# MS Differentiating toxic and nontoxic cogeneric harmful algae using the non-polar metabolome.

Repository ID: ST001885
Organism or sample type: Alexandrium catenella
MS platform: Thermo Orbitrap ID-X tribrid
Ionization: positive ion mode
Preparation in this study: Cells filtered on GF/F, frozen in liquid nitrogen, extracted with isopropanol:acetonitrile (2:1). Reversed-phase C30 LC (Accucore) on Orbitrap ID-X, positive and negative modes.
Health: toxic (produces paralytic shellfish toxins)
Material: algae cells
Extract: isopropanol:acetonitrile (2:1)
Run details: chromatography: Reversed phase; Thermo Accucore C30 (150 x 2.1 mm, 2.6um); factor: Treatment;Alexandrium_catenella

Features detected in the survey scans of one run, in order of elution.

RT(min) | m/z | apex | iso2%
3.92 | 745.502 | 6.1e5 | -
3.93 | 552.462 | 8.6e5 | -
3.93 | 767.484 | 6.1e5 | -
3.93 | 706.541 | 6.0e5 | -
3.93 | 683.465 | 5.8e5 | -
3.94 | 814.583 | 1.1e6 | -
3.94 | 768.562 | 5.4e5 | -
3.95 | 712.572 | 1.4e6 | 11
3.95 | 815.586 | 6.2e5 | -
3.96 | 839.528 | 2.2e6 | 13
3.96 | 816.635 | 1.7e6 | 12
3.96 | 653.510 | 4.3e5 | -
3.96 | 670.537 | 4.2e5 | -
3.97 | 952.666 | 3.2e6 | 26
3.97 | 806.569 | 3.0e6 | 14
3.97 | 987.601 | 1.6e6 | 19
3.97 | 698.568 | 1.1e6 | -
3.97 | 675.492 | 1.0e6 | 10
3.97 | 862.604 | 6.7e5 | 16
3.97 | 861.510 | 5.2e5 | -
3.97 | 1096.699 | 5.1e5 | 22
3.97 | 935.589 | 4.8e5 | 14
3.97 | 623.536 | 4.4e5 | -
3.97 | 1184.854 | 3.9e5 | 26
3.97 | 516.462 | 1.4e6 | 6
3.97 | 798.646 | 1.1e6 | -
3.97 | 728.604 | 9.0e5 | 10
3.97 | 471.404 | 8.1e5 | -
3.97 | 488.431 | 5.4e5 | -
3.98 | 832.585 | 3.3e6 | 18
3.98 | 774.549 | 3.9e5 | -
3.99 | 562.504 | 5.9e5 | -
3.99 | 822.609 | 5.3e5 | -
3.99 | 953.563 | 4.1e5 | -
4.00 | 470.504 | 3.4e6 | 5
4.00 | 799.533 | 2.4e6 | 12
4.00 | 469.484 | 2.4e6 | 6
4.00 | 752.567 | 2.1e6 | -
4.00 | 871.868 | 1.7e6 | 19
4.00 | 786.588 | 8.5e5 | 18
